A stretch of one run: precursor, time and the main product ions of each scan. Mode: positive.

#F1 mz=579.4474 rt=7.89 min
129.057 (12), 145.085 (16), 151.099 (14), 286.250 (11), 311.294 (100), 312.297 (26), 368.243 (12), 426.742 (10), 429.277 (10), 429.367 (19), 474.383 (10), 501.375 (13), 517.767 (13), 530.802 (11), 532.719 (12), 560.861 (13), 576.426 (15), 579.444 (42)

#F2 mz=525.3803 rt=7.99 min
104.105 (18), 205.918 (28), 242.917 (14), 268.908 (19), 279.193 (21), 297.846 (14), 403.772 (21), 425.250 (28), 430.785 (18), 455.247 (17), 456.996 (19), 470.831 (15), 487.198 (17), 488.805 (29), 506.817 (20), 507.414 (13), 522.364 (16), 525.375 (100)

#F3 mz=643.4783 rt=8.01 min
166.086 (4), 187.151 (3), 195.046 (4), 288.924 (3), 295.022 (3), 305.124 (4), 309.275 (2), 310.296 (2), 391.230 (3), 393.204 (2), 464.734 (3), 579.303 (3), 585.404 (4), 616.758 (3), 628.737 (2), 640.410 (3), 641.433 (3), 643.476 (100)

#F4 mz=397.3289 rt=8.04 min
150.029 (18), 314.144 (10), 331.174 (3), 344.893 (18), 382.962 (4), 395.240 (5), 395.417 (13), 397.330 (100)

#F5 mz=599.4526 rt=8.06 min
154.027 (7), 171.109 (8), 197.224 (5), 283.261 (5), 339.382 (6), 340.287 (7), 382.833 (5), 515.267 (4), 532.327 (7), 538.747 (4), 554.816 (4), 572.768 (6), 596.514 (4), 596.552 (4), 596.869 (5), 597.364 (4), 597.456 (6), 599.448 (100)

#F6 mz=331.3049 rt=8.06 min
95.019 (27), 121.070 (29), 125.020 (5), 131.092 (25), 147.088 (30), 306.865 (12), 314.285 (22), 331.304 (100)

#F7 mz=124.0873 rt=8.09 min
107.060 (9), 124.087 (100)

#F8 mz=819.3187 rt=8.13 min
304.192 (6), 332.237 (4), 431.095 (5), 493.248 (4), 509.350 (4), 593.421 (6), 600.411 (3), 678.701 (4), 720.930 (6), 730.803 (5), 731.474 (4), 746.976 (8), 757.640 (4), 776.992 (5), 782.136 (5), 782.611 (6), 816.599 (4), 819.313 (100)

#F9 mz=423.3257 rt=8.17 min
154.055 (58), 207.173 (42), 222.923 (24), 240.922 (85), 262.105 (35), 297.947 (12), 305.167 (19), 321.863 (36), 330.914 (68), 342.831 (66), 358.845 (82), 362.851 (57), 367.366 (47), 376.901 (56), 378.223 (49), 378.867 (24), 397.236 (100), 420.053 (21)

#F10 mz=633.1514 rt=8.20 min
184.891 (23), 240.915 (52), 322.861 (30), 329.236 (34), 399.251 (24), 420.128 (30), 431.291 (17), 444.775 (19), 483.378 (30), 500.735 (33), 502.738 (35), 520.773 (19), 537.768 (22), 566.773 (40), 614.679 (13), 630.470 (12), 631.360 (14), 633.154 (100)

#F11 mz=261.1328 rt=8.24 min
238.920 (9), 247.110 (12), 251.898 (2), 261.130 (100)

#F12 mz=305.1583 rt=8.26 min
162.909 (13), 243.881 (13), 305.156 (100)

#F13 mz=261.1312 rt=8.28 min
194.883 (14), 251.918 (7), 261.132 (100)

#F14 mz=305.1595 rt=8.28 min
234.899 (12), 302.712 (6), 303.149 (13), 305.158 (100)

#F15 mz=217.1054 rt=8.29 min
80.981 (5), 151.935 (19), 174.100 (32), 174.972 (20), 200.923 (44), 217.105 (100)

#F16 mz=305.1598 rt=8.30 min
97.936 (3), 163.904 (15), 171.012 (6), 190.902 (9), 196.869 (11), 270.888 (11), 281.909 (4), 305.160 (100)

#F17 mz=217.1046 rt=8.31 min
177.987 (10), 198.992 (12), 217.106 (100)

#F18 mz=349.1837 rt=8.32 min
147.056 (100), 162.917 (60), 222.107 (16), 290.858 (62), 332.316 (55), 347.287 (72)

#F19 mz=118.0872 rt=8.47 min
110.059 (19), 118.087 (100)

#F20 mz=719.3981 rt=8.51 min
174.023 (32), 190.910 (30), 239.154 (28), 277.138 (30), 311.301 (45), 324.846 (29), 382.835 (29), 384.729 (32), 423.208 (32), 551.639 (30), 581.831 (42), 599.437 (36), 600.469 (29), 612.764 (29), 616.420 (46), 640.700 (30), 656.749 (58), 719.403 (100)

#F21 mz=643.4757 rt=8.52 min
85.063 (5), 228.194 (7), 279.122 (8), 329.151 (14), 537.785 (7), 547.333 (10), 563.733 (10), 576.768 (7), 606.718 (10), 615.902 (15), 626.764 (6), 631.915 (9), 634.710 (5), 640.444 (13), 640.887 (17), 641.482 (5), 641.914 (10), 643.478 (100)

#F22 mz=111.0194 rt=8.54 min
88.005 (100)

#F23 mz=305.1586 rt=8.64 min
107.073 (8), 112.119 (3), 158.968 (4), 163.914 (5), 217.105 (5), 305.158 (100)

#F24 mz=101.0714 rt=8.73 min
79.011 (18), 101.071 (100)

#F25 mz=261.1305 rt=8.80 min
90.970 (5), 185.785 (2), 200.921 (4), 261.133 (100)

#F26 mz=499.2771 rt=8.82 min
284.812 (17), 285.822 (19), 286.803 (18), 300.119 (14), 302.829 (29), 322.860 (18), 328.998 (39), 358.842 (15), 360.854 (15), 389.774 (17), 436.862 (24), 438.831 (27), 452.745 (16), 461.778 (17), 464.760 (17), 489.776 (14), 497.380 (21), 499.277 (100)

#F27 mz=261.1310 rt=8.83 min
260.119 (5), 261.034 (6), 261.133 (100), 261.215 (7)

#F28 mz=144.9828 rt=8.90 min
103.956 (25), 103.983 (9), 121.967 (100), 123.962 (12), 131.963 (15), 144.980 (63)

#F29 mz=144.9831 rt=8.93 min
103.958 (55), 103.979 (15), 121.967 (92), 123.964 (29), 144.980 (100)

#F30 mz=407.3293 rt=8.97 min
140.161 (29), 149.035 (22), 300.129 (5), 300.897 (15), 360.841 (14), 362.821 (14), 384.765 (15), 396.218 (13), 407.329 (100)

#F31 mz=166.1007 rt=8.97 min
112.126 (4), 123.091 (19), 124.089 (51), 125.069 (10), 137.971 (17), 148.092 (15), 166.100 (100)

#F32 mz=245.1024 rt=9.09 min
124.093 (13), 161.018 (84), 189.113 (98), 202.098 (100)

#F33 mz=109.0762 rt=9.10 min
108.054 (22), 109.077 (100)

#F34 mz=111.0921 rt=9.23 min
99.512 (17), 100.480 (29), 108.519 (29), 111.093 (100)

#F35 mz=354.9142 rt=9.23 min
82.944 (29), 148.983 (30), 158.962 (46), 218.937 (29), 222.887 (31), 222.911 (33), 240.919 (100), 241.917 (33), 280.943 (25), 284.817 (31), 286.984 (15), 308.906 (23)

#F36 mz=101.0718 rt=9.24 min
100.115 (19), 101.072 (100)

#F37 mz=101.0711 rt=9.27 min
100.109 (19), 100.583 (7), 101.071 (100)

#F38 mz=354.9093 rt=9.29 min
158.967 (24), 161.016 (31), 200.927 (63), 221.921 (20), 222.905 (100), 223.908 (16), 226.951 (23), 240.920 (51), 284.180 (15), 290.903 (38), 308.895 (32), 337.859 (12), 338.871 (54), 353.171 (26)

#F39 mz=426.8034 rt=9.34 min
90.977 (29), 182.000 (8), 222.976 (33), 224.900 (19), 242.914 (45), 243.845 (35), 258.890 (29), 302.012 (24), 360.852 (100), 362.869 (51), 378.895 (17), 381.985 (16), 385.391 (21), 420.154 (5), 425.296 (31)

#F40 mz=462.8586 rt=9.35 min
90.976 (42), 132.984 (33), 158.962 (13), 183.208 (32), 226.957 (100), 240.923 (48), 292.893 (35), 296.919 (32), 322.865 (23), 325.300 (9), 330.854 (23), 394.933 (17), 414.951 (26), 418.888 (23), 422.516 (9), 436.755 (9), 460.274 (19)

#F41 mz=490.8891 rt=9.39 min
222.904 (50), 240.922 (70), 241.926 (38), 308.901 (100), 320.861 (43), 343.854 (31), 348.907 (59), 355.047 (39), 360.833 (53), 365.009 (27), 376.894 (44), 382.847 (35), 398.899 (37), 400.842 (64), 419.907 (32), 444.877 (82), 445.874 (36), 489.297 (33)

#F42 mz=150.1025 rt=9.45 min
80.949 (53), 82.949 (25), 109.076 (43), 110.080 (28), 124.963 (33), 150.101 (100)

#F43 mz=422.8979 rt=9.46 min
219.003 (22), 222.914 (36), 224.903 (15), 226.952 (45), 240.926 (42), 258.068 (22), 262.911 (16), 283.872 (19), 287.082 (17), 308.904 (45), 309.909 (23), 342.843 (19), 350.895 (19), 360.855 (100), 361.869 (21), 375.044 (24), 377.896 (23), 404.330 (30)

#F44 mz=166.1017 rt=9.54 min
108.044 (17), 118.835 (5), 124.089 (37), 125.080 (26), 166.103 (100)

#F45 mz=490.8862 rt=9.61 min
80.944 (39), 158.964 (41), 187.002 (34), 222.908 (100), 240.919 (60), 242.917 (30), 255.973 (25), 284.876 (27), 298.972 (37), 308.906 (65), 330.885 (34), 360.889 (28), 376.776 (33), 376.885 (27), 446.852 (31), 461.213 (28), 488.323 (43), 489.222 (32)

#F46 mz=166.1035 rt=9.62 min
124.086 (100), 125.085 (58), 148.083 (14), 148.146 (5), 166.101 (98)

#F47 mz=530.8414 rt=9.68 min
142.937 (40), 158.966 (100), 226.957 (93), 246.995 (32), 262.134 (9), 291.149 (38), 294.944 (34), 298.816 (43), 354.060 (16), 362.930 (38), 404.977 (46), 414.824 (39), 435.695 (17), 461.982 (35), 465.122 (28), 487.359 (12), 514.689 (24), 518.671 (35)

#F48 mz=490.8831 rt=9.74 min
90.976 (40), 216.924 (73), 221.016 (37), 223.903 (38), 226.953 (55), 240.919 (100), 244.887 (44), 284.912 (44), 308.915 (79), 312.873 (29), 352.901 (36), 355.901 (33), 376.893 (39), 402.328 (96), 416.878 (39), 444.899 (54), 445.884 (34), 445.932 (47)

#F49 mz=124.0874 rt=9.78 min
83.064 (1), 124.087 (100)

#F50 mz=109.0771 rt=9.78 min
108.054 (21), 109.074 (100)

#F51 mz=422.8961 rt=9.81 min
158.970 (43), 186.999 (17), 189.044 (13), 216.926 (28), 222.906 (49), 226.966 (24), 240.920 (100), 244.893 (32), 262.920 (29), 280.907 (19), 283.030 (17), 308.907 (68), 309.906 (17), 312.876 (21), 320.853 (19), 323.869 (17), 330.004 (13), 354.897 (21)

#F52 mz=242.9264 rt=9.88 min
107.966 (100), 158.962 (83), 186.118 (75), 198.987 (68), 201.840 (19)

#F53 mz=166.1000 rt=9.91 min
99.057 (57), 124.090 (100), 125.071 (45), 125.085 (43), 157.946 (12)

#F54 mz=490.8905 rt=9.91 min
216.936 (30), 222.909 (73), 226.954 (30), 240.920 (100), 241.920 (34), 244.891 (40), 280.910 (47), 309.902 (43), 310.907 (25), 377.890 (27), 380.821 (29), 382.821 (25), 398.876 (25), 400.839 (51), 417.876 (27), 428.838 (29), 445.884 (27), 446.856 (40)

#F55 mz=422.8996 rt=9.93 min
222.910 (32), 223.900 (8), 240.917 (84), 241.925 (33), 242.910 (8), 308.906 (69), 309.908 (34), 310.907 (15), 324.112 (9), 339.865 (16), 342.837 (11), 343.819 (9), 348.897 (15), 360.854 (100), 376.898 (15), 378.860 (21), 392.792 (9), 395.810 (8)

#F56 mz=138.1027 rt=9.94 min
97.081 (15), 138.103 (100)

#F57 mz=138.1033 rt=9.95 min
84.961 (30), 102.970 (12), 108.075 (8), 120.981 (8), 138.105 (100)

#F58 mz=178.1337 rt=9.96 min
84.958 (37), 114.956 (29), 117.980 (53), 126.950 (39), 133.976 (37), 137.972 (39), 142.982 (54), 143.962 (27), 148.966 (38), 150.977 (31), 161.967 (93), 162.001 (19), 163.979 (39), 178.131 (100)

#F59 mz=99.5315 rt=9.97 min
79.018 (56), 79.949 (2), 80.020 (4), 87.004 (5), 87.986 (4), 88.004 (9), 88.024 (100), 90.907 (2), 91.030 (9), 97.011 (11), 97.029 (79)

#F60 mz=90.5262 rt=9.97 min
79.018 (29), 80.020 (7), 88.023 (100)

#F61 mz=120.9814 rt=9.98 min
84.960 (100), 85.963 (1), 102.970 (36), 120.981 (33)

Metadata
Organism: Homo sapiens
MS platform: maXis
Study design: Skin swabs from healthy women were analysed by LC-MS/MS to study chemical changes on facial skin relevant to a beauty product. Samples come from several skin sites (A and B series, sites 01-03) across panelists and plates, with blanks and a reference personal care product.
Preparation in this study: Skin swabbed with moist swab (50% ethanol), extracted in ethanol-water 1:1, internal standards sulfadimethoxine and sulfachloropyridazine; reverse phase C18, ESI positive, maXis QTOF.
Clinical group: healthy
Method: C18 reverse phase, ESI positive, maXis
Extract: ethanol-water 1:1
Material: facial skin swab
Study: Shiseido skin samples
Keywords: skin, beauty products
MassIVE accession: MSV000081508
